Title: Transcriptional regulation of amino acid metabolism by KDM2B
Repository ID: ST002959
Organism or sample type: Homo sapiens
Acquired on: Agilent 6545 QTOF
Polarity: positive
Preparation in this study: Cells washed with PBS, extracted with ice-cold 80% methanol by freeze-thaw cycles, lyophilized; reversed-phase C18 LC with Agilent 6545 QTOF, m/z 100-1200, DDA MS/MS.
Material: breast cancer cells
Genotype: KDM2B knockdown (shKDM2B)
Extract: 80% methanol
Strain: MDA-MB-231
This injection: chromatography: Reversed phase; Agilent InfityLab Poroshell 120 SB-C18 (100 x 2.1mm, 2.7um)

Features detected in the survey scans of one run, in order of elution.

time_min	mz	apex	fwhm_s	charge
17.91	299.2575	1.4e6	4	-
17.91	316.2831	9.8e5	4	1
17.91	429.4391	6.7e5	60	-
17.91	281.2467	5.8e5	6	1
17.91	385.3481	3.8e5	66	-
17.91	321.2391	1.8e5	4	-
17.92	442.4419	1.4e6	52	-
17.92	455.4638	1.3e6	60	-
17.92	349.2574	6.2e5	33	-
17.92	587.5482	5.7e5	43	-
17.92	354.3355	5.7e5	6	1
17.92	367.3351	5.6e5	6	1
17.92	242.2109	5.1e5	59	-
17.92	586.3982	3.5e5	76	-
17.93	447.3459	1.6e6	70	-
17.93	567.5713	9.1e5	20	-
17.93	344.2247	6.2e5	13	1
17.93	89.1158	4.7e5	193	-
17.93	568.4990	3.0e5	47	-
17.93	761.5871	2.7e5	49	-
17.93	410.3885	2.5e5	73	-
17.93	90.0916	1.8e5	10	-
17.93	312.3246	1.5e5	30	-
17.95	425.3801	4.0e5	70	-
17.95	370.3668	3.3e5	6	-
17.95	493.4069	2.6e5	15	-
17.95	163.1325	1.6e5	11	-
17.95	523.4378	1.6e5	11	-
17.96	353.3399	3.6e5	5	-
17.98	216.1589	6.6e5	5	-
17.98	403.3512	3.7e5	5	-
17.98	215.1632	2.8e5	6	-
17.99	638.6541	2.4e5	50	-
18.00	123.0470	5.3e5	52	-
18.00	448.3485	4.6e5	17	-
18.00	810.7907	4.0e5	43	-
18.00	730.4509	4.0e5	4	1
18.01	444.4214	1.4e6	77	-
18.01	672.5640	8.8e5	47	-
18.01	545.4771	7.9e5	54	-
18.01	401.3806	4.7e5	46	1
18.01	400.3777	3.1e5	9	-
18.01	536.1644	3.0e5	8	1
18.01	471.4779	2.7e5	33	-
18.01	631.4961	2.5e5	50	-
18.01	450.3560	2.5e5	23	-
18.01	458.4379	2.1e5	28	-
18.01	981.7973	1.8e5	37	-
18.01	397.3668	1.7e5	10	-
18.01	601.4147	1.7e5	55	-
18.01	549.4895	1.7e5	45	-
18.01	406.3030	1.6e5	11	-
18.02	386.3039	7.8e5	4	-
18.02	383.3505	4.7e5	4	-
18.02	467.4630	2.9e5	48	-
18.05	364.2765	1.0e6	48	-
18.05	409.3846	8.7e5	75	-
18.05	371.3695	5.9e5	51	-
18.05	324.3250	4.7e5	6	-
18.05	173.0282	1.9e5	7	-
18.05	520.4353	1.8e5	15	-
18.05	237.0781	1.6e5	54	-
18.05	326.3411	1.5e5	8	-
18.06	478.3887	1.1e6	38	-
18.06	441.4111	1.1e6	60	-
18.06	454.4425	8.3e5	61	-
18.06	470.4747	8.1e5	38	-
18.06	492.4042	7.7e5	15	-
18.06	708.5949	6.7e5	36	-
18.06	376.3416	5.4e5	6	1
18.06	506.4202	4.5e5	46	1
18.06	903.8213	4.5e5	45	-
18.06	239.2362	4.4e5	6	1
18.06	374.3055	4.1e5	4	-
18.06	673.5644	3.4e5	45	-
18.06	599.5237	3.3e5	47	-
18.06	546.4784	3.2e5	47	-
18.06	437.4347	3.1e5	57	-
18.06	431.2080	3.1e5	5	-
18.06	811.7935	2.9e5	42	-
18.06	980.7958	2.7e5	36	-
18.06	788.6133	2.2e5	29	1
18.06	413.4082	2.1e5	56	-
18.06	556.5295	1.8e5	8	-
18.06	287.2359	1.8e5	15	-
18.06	689.5734	1.7e5	28	-
18.06	796.7747	1.5e5	29	-
18.07	527.4667	1.2e6	47	-
18.07	509.3731	6.4e5	5	1
18.07	561.4951	3.5e5	47	-
18.07	414.4296	2.9e5	3	-
18.08	862.7530	3.6e5	46	1
18.09	476.4124	1.2e6	54	1
18.09	571.5290	1.1e6	33	-
18.09	594.6012	8.5e5	48	1
18.09	706.6014	8.0e5	47	1
18.09	256.2261	4.7e5	3	1
18.09	445.4252	4.5e5	75	-
18.09	928.8339	3.6e5	41	1
18.09	709.5982	3.6e5	36	-
18.09	504.4428	2.4e5	33	-
18.09	270.2783	2.4e5	6	-
18.09	639.5381	2.0e5	39	1
18.09	678.2528	1.8e5	4	-
18.09	600.5261	1.7e5	33	-
18.09	482.3686	1.6e5	15	-
18.09	674.5627	1.6e5	39	-
18.09	406.3030	1.6e5	12	-
18.09	685.5787	1.6e5	26	1
18.10	408.3671	6.4e5	13	-
18.10	258.2785	3.7e5	112	1
18.10	383.3983	3.4e5	27	-
18.10	361.3121	3.2e5	79	-
18.10	914.8187	2.1e5	33	1
18.10	786.5984	1.9e5	54	1
18.10	437.2236	1.7e5	9	-
18.12	452.3934	1.1e6	13	1
18.12	135.0802	3.8e5	202	-
18.12	628.1944	2.9e5	4	1
18.12	286.2731	1.8e5	5	-
18.13	86.0968	5.1e5	233	-
18.13	479.3923	4.4e5	34	1
18.13	315.3065	3.3e5	49	-
18.13	269.2466	2.4e5	10	-
18.13	139.0416	1.7e5	43	-
18.13	167.1539	1.5e5	8	-
18.14	405.2988	5.2e5	31	-
18.14	83.0607	1.5e5	18	-
18.15	584.4716	1.3e6	8	-
18.15	523.4202	2.4e5	10	-
18.16	628.4970	8.1e5	7	1
18.16	716.5519	1.9e5	7	-
18.16	551.5510	1.8e5	24	-
18.16	744.7065	1.6e5	46	-
18.17	354.3356	5.5e5	4	1
18.17	340.3475	1.6e5	22	-
18.21	94.0653	2.9e5	242	-
18.21	550.6276	2.9e5	8	-
18.21	461.3609	2.3e5	33	1
18.21	751.5012	1.7e5	44	-
18.21	615.4550	1.6e5	8	2
18.22	560.4949	1.5e6	47	-
18.22	638.5351	4.0e5	46	-
18.22	508.4204	3.5e5	77	-
18.22	205.1614	2.8e5	54	-
18.22	318.2998	2.5e5	6	-
18.22	593.4409	1.9e5	7	2
18.22	549.4138	1.7e5	4	2
18.22	710.5964	1.6e5	41	-
18.23	483.3468	2.3e5	5	1
18.24	108.0809	1.8e5	141	-
18.26	256.2627	3.0e5	15	1
18.26	220.1818	1.6e5	66	-
18.26	229.0550	1.6e5	45	-
18.27	588.5564	1.1e6	54	1
18.27	436.4316	7.8e5	58	-
18.27	349.2574	7.2e5	16	1
18.27	902.8171	6.2e5	47	-
18.27	572.5317	5.1e5	48	-
18.27	528.4680	4.9e5	47	-
18.27	522.4363	3.9e5	31	-
18.27	456.4661	3.3e5	10	-
18.27	442.4134	3.1e5	10	-
18.27	365.2694	2.7e5	47	-
18.27	388.3410	2.1e5	8	-
18.27	231.2131	2.1e5	49	-
18.27	369.3509	2.0e5	13	1
18.27	632.5615	1.8e5	9	1
18.27	414.2495	1.7e5	7	-
18.27	372.3732	1.6e5	52	-
18.28	403.2498	9.8e5	7	1
18.28	459.3003	3.6e5	6	1
18.28	658.5241	3.1e5	10	-
18.28	734.6327	2.1e5	40	-
18.28	489.3122	2.1e5	6	1
18.29	169.0854	2.3e5	345	-
18.29	549.4895	1.6e5	13	-
18.29	521.3724	1.5e5	6	-
18.29	562.5029	1.5e5	44	-
18.30	401.3404	1.1e6	6	1
18.30	482.3228	4.2e5	4	1
18.30	90.0916	1.8e5	27	-
18.30	412.2494	1.7e5	7	-
18.31	355.2514	2.9e5	8	-
18.31	117.0910	2.1e5	18	-
18.32	369.2297	1.7e5	7	-
18.34	659.5265	1.6e5	11	-
18.34	504.4424	1.6e5	3	-
18.35	297.2775	5.0e5	6	1
18.35	134.0351	2.3e5	73	-
18.36	270.2781	4.4e5	5	-
18.37	283.2627	1.2e6	6	1
18.37	328.3197	2.5e5	5	-
18.37	341.2673	1.6e5	4	-
18.38	300.2887	3.4e5	5	1
18.39	122.9747	3.9e5	6	-
18.39	401.3803	2.2e5	8	-
18.45	308.2938	4.1e5	6	1
18.45	547.3976	3.1e5	19	-
18.45	532.4393	2.7e5	19	-
18.47	201.0056	2.8e5	171	-
18.48	158.0121	1.6e6	38	-
18.48	278.9694	1.8e5	23	-
18.49	83.0607	1.5e5	33	-
18.52	167.9822	1.5e5	74	-
18.53	150.0150	6.0e5	40	-
18.53	524.3700	3.5e5	10	1
18.53	138.9828	2.5e5	24	-
18.53	144.9803	2.1e5	33	-
18.55	177.0065	8.3e5	35	-
18.55	84.9600	8.1e5	43	-
18.55	374.3258	4.1e5	7	-
18.55	130.9874	3.8e5	202	-
18.55	190.0379	2.3e5	36	-
18.55	213.1840	2.1e5	13	-
18.55	246.9431	1.6e5	25	-
18.57	125.9860	5.9e5	38	-
18.57	123.9825	1.5e5	198	-
18.58	120.9793	1.0e6	205	-
18.59	103.0067	6.0e5	34	-
18.59	143.9585	2.1e5	443	-
18.63	153.0048	5.4e5	51	-
18.63	90.0552	2.0e5	8	-
18.67	294.9411	2.9e5	40	-
18.70	168.9797	7.9e5	214	-
18.70	195.0173	1.7e5	81	-
18.71	174.9749	4.3e5	31	-
18.71	117.1021	2.4e5	26	-
18.71	112.9997	1.9e5	54	-
18.72	172.9782	7.7e5	26	-
18.75	262.9150	2.9e5	56	-
18.77	136.0614	3.5e5	42	-
18.82	141.0497	2.7e5	27	-
18.83	129.1383	1.7e5	19	-
18.85	131.1539	9.0e5	23	-
18.85	171.9784	3.5e5	23	-
18.86	218.1645	2.2e5	32	-
18.87	131.9610	4.0e5	93	-
18.88	126.9813	5.4e5	30	-
18.88	128.9793	2.6e5	30	-
18.90	143.1538	4.0e5	26	-
18.90	161.9973	1.8e5	14	-
18.93	327.0070	5.8e5	32	-
18.93	112.1120	2.7e5	25	-
18.95	136.0211	4.5e5	11	-
18.96	100.1122	1.3e6	25	-
18.96	158.0960	9.3e5	10	-
18.96	139.0540	3.9e5	33	-
18.97	329.0035	5.8e5	33	-
18.97	399.1287	1.7e5	26	-
18.98	114.0913	3.7e5	57	-
19.00	398.8775	2.0e5	19	-
19.01	156.9522	3.3e5	62	-
19.02	421.3207	1.5e5	26	-
19.03	331.0006	1.8e5	30	-
19.05	191.1535	1.5e6	31	-
19.05	154.9553	9.7e5	66	-
19.05	192.0079	8.8e5	42	-
19.05	310.9135	3.2e5	40	-
19.06	177.1378	8.7e5	31	1
19.09	192.1570	1.8e5	29	-
19.10	145.1694	3.1e5	34	-
19.10	213.1589	3.0e5	25	-
19.10	193.1692	1.8e5	30	-
19.11	162.9884	1.2e6	68	-
19.11	205.9870	8.4e5	62	-
19.11	130.9625	3.1e5	19	-
19.11	239.9918	2.0e5	41	-
19.12	464.3720	8.0e5	28	1
19.12	127.9790	7.9e5	76	-
19.12	160.9895	5.6e5	51	-
19.12	278.8874	2.5e5	33	-
19.12	478.3886	1.5e5	27	-
19.15	152.0082	2.4e5	57	-
19.15	146.9735	1.7e5	50	-
19.18	372.0646	1.7e5	26	-
19.18	322.9508	1.7e5	30	1
19.19	130.9874	3.0e5	10	-
19.20	592.9399	1.9e5	35	-
19.21	182.0228	1.2e6	30	-
19.21	194.1171	3.8e5	70	-
19.21	295.9271	3.7e5	34	-
19.23	125.0388	4.6e5	74	-
19.23	158.0122	3.1e5	17	-
19.25	149.9970	3.8e5	50	-
19.26	233.1833	1.6e5	30	-
19.30	294.9188	8.8e5	48	-
19.31	232.1798	1.1e6	34	-
19.35	130.9874	2.8e5	56	-
19.48	90.0916	3.4e5	157	-
19.48	145.9894	2.6e5	104	-
19.50	119.9866	2.6e5	71	-
19.52	194.0070	6.0e5	64	-
19.52	205.0024	4.5e5	87	-
19.52	187.9703	1.9e5	58	-
19.58	185.9735	5.6e5	65	-
19.60	309.9061	2.8e5	57	-
19.60	272.9163	1.6e5	56	-
19.64	161.9808	6.0e5	128	-
19.66	171.0331	5.6e5	48	-
19.69	172.0319	5.2e5	56	-
19.69	168.0073	2.7e5	65	-
19.71	114.0661	2.9e5	59	-
19.79	308.8981	2.8e5	71	-
19.82	280.9034	2.0e5	87	-
19.82	271.9082	1.8e5	66	-
20.44	114.0913	2.4e5	4	-
20.49	114.0661	2.7e5	14	-
21.22	114.0913	2.8e5	89	-
21.26	136.0213	2.9e5	6	-
21.29	436.4317	5.6e5	234	-
21.41	182.9844	1.6e5	232	-
21.44	145.0492	3.6e5	233	-
21.46	90.0553	2.8e5	10	-
21.47	90.0917	3.0e5	78	-
21.47	162.9683	1.7e5	21	-
21.48	437.4360	1.9e5	212	-
21.61	162.9912	1.8e5	14	-
21.74	104.1071	2.9e5	8	-
21.80	104.0707	2.4e5	14	-
21.89	162.9910	1.6e5	4	-
21.97	104.1072	3.8e5	12	-
22.18	104.1072	2.5e5	4	-
22.27	90.0553	2.8e5	13	-
22.28	104.0707	2.4e5	27	-
22.63	104.0707	2.3e5	8	-
22.66	90.0552	2.7e5	7	-
22.85	104.1072	4.7e5	20	-
22.94	148.9757	2.1e5	10	-
23.13	104.0707	2.4e5	5	-
23.15	90.0917	2.7e5	38	-
23.45	104.0707	2.2e5	6	-
23.51	90.0553	2.7e5	9	-
23.68	104.1072	4.0e5	50	-
23.68	145.0492	2.8e5	30	-
23.73	136.9893	3.6e5	8	-
23.73	90.0917	2.9e5	92	-
23.94	136.9893	3.7e5	7	-
24.02	136.9529	3.6e5	12	-
24.10	148.9758	2.1e5	12	-
24.21	136.9894	3.8e5	10	-
24.36	136.9529	3.8e5	38	-
24.41	145.0492	2.6e5	5	-
24.41	148.9757	2.2e5	22	-
24.56	104.1072	4.4e5	43	-
24.56	136.9893	3.8e5	7	-
24.67	145.0492	2.4e5	22	-
24.68	148.9759	2.1e5	7	-
24.84	149.0119	2.3e5	7	-
24.88	104.1072	3.7e5	25	-
25.07	90.0553	2.6e5	6	-
25.09	90.0917	2.6e5	19	-
25.23	90.0553	2.2e5	9	-
25.25	148.9758	2.3e5	50	-
25.26	136.9529	3.7e5	104	-
25.59	90.0553	2.3e5	4	-
26.01	90.0917	2.5e5	65	-
26.70	136.9529	3.5e5	52	-
26.76	90.0917	2.5e5	39	-
27.10	148.9757	2.2e5	49	-
27.51	136.9894	3.3e5	4	-
27.54	90.0917	2.4e5	62	-
27.59	136.9529	3.5e5	20	-
28.51	90.0553	2.3e5	9	-
28.56	90.0917	2.4e5	24	-
29.09	90.0917	2.5e5	15	-
29.31	90.0917	2.5e5	32	-
29.85	90.0553	2.4e5	4	-
